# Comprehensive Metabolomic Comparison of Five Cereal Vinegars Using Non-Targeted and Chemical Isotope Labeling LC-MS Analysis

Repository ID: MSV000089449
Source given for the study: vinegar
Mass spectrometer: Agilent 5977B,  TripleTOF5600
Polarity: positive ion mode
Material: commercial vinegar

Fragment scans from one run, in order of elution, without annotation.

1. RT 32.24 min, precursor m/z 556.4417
MAJOR (> 10 %): [89.061,133.086,177.112,371.229,556.438]
MINOR (≤ 10 %): [221.135,265.165,283.176,327.201,539.402,539.423,539.437]

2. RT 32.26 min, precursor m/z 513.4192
MAJOR (> 10 %): [89.060,133.088,134.089,177.118,221.133,327.202,328.192,328.207,381.282,483.344,496.384,513.412]
MINOR (≤ 10 %): [80.948,178.121]

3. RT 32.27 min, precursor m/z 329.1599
MAJOR (> 10 %): [69.000,80.976,98.985,111.009,129.017,139.002,157.013,185.076]
MINOR (≤ 10 %): [174.993,185.085]

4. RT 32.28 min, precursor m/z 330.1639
MAJOR (> 10 %): [98.984,129.016,130.018,139.003,140.003,172.087,312.317]

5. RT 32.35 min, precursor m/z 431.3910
MAJOR (> 10 %): [311.301,312.298,431.387]
MINOR (≤ 10 %): [266.987,301.133,311.274,311.285,312.266,343.014,413.297]

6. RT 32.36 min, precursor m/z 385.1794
MAJOR (> 10 %): [324.323,324.339,385.180]

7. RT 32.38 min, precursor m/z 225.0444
MAJOR (> 10 %): [119.999,135.013,190.982,192.997,209.032,211.015]
MINOR (≤ 10 %): [75.041,77.040,166.980]

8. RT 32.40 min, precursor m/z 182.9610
MAJOR (> 10 %): [56.948,67.936,77.037,77.042,80.972,80.981,84.936,96.937,97.968,98.986,98.992,105.039,115.053,137.964,140.050,141.056,167.069]

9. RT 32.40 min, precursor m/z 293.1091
MAJOR (> 10 %): [91.057,183.038,293.107]
MINOR (≤ 10 %): [149.026,201.051]

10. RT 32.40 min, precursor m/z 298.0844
MAJOR (> 10 %): [174.858,206.012,207.030,249.983,266.013,282.052,282.061]
MINOR (≤ 10 %): [178.998,191.999]

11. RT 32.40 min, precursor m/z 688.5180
MAJOR (> 10 %): [133.081,177.106,301.268,344.012,431.087,671.471,671.512,671.537]
MINOR (≤ 10 %): [89.060,221.140]

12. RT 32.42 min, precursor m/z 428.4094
MAJOR (> 10 %): [199.168,256.264,428.408]
MINOR (≤ 10 %): [70.067,88.079,227.189,227.204,228.232,228.247]

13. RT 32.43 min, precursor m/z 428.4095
MAJOR (> 10 %): [199.170,227.198,228.232,256.258,428.407]
MINOR (≤ 10 %): [57.074,71.090,88.076,209.112,256.275,271.157,274.268]

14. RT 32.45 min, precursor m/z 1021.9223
MAJOR (> 10 %): [1021.933]
MINOR (≤ 10 %): [281.088]

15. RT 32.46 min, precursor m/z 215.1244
MAJOR (> 10 %): [155.088,170.090,187.122]
MINOR (≤ 10 %): [77.044,130.064]

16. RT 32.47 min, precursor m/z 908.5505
MAJOR (> 10 %): [891.535,908.556]
MINOR (≤ 10 %): [89.063,105.075,327.182]

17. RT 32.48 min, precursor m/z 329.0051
MAJOR (> 10 %): [98.984,174.996]
MINOR (≤ 10 %): [75.027,80.976]

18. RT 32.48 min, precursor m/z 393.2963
MAJOR (> 10 %): [149.021,150.020,393.293]

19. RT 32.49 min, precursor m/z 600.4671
MAJOR (> 10 %): [83.091,89.064,133.087,177.112,257.241,308.764,415.241,415.251,415.276,583.426,583.454]
MINOR (≤ 10 %): [85.110]

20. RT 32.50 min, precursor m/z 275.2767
MAJOR (> 10 %): [77.045,202.046,202.060,275.275]
MINOR (≤ 10 %): [57.075,88.079,201.035]

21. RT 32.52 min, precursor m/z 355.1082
MAJOR (> 10 %): [65.037,152.061,165.060,165.078,166.082,227.119,229.044,254.867]

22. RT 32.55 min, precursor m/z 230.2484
MAJOR (> 10 %): [66.036,70.064,97.027,98.056,106.061,148.081,148.093]

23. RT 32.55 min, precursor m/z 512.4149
MAJOR (> 10 %): [89.061,133.087,177.108,177.115,257.249,327.213,407.332,495.367,495.387,512.412]
MINOR (≤ 10 %): [71.085,133.080,221.138,301.294,495.413]

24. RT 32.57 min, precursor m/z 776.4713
MAJOR (> 10 %): [177.114,329.200,551.323,655.382,759.424]
MINOR (≤ 10 %): [269.158]

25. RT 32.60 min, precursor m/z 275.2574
MAJOR (> 10 %): [57.074,201.043,202.046,202.057]

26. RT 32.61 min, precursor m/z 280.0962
MAJOR (> 10 %): [121.028,149.023,150.026,173.045,202.052,280.095]
MINOR (≤ 10 %): [55.059,65.039,67.058,78.043,91.053,93.035,94.031,122.025,163.151,172.028,174.054]

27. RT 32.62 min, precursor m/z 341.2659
MAJOR (> 10 %): [152.060,341.263]
MINOR (≤ 10 %): [77.041,91.053,152.070,165.062,167.082,181.064,229.044,251.053]

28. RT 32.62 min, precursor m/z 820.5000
MAJOR (> 10 %): [147.078,225.118,253.164,329.188,803.465,820.498]
MINOR (≤ 10 %): [89.058,131.073]

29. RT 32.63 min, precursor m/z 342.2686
MAJOR (> 10 %): [152.068,153.063,166.081,169.053,342.274]
MINOR (≤ 10 %): [91.056,301.141]

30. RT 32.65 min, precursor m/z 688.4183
MAJOR (> 10 %): [89.060,105.067,269.170,283.057,357.072,359.067,359.208,359.217,430.079,463.257,463.273,567.349,671.385,671.488,688.414]
MINOR (≤ 10 %): [73.049,147.065,433.090]
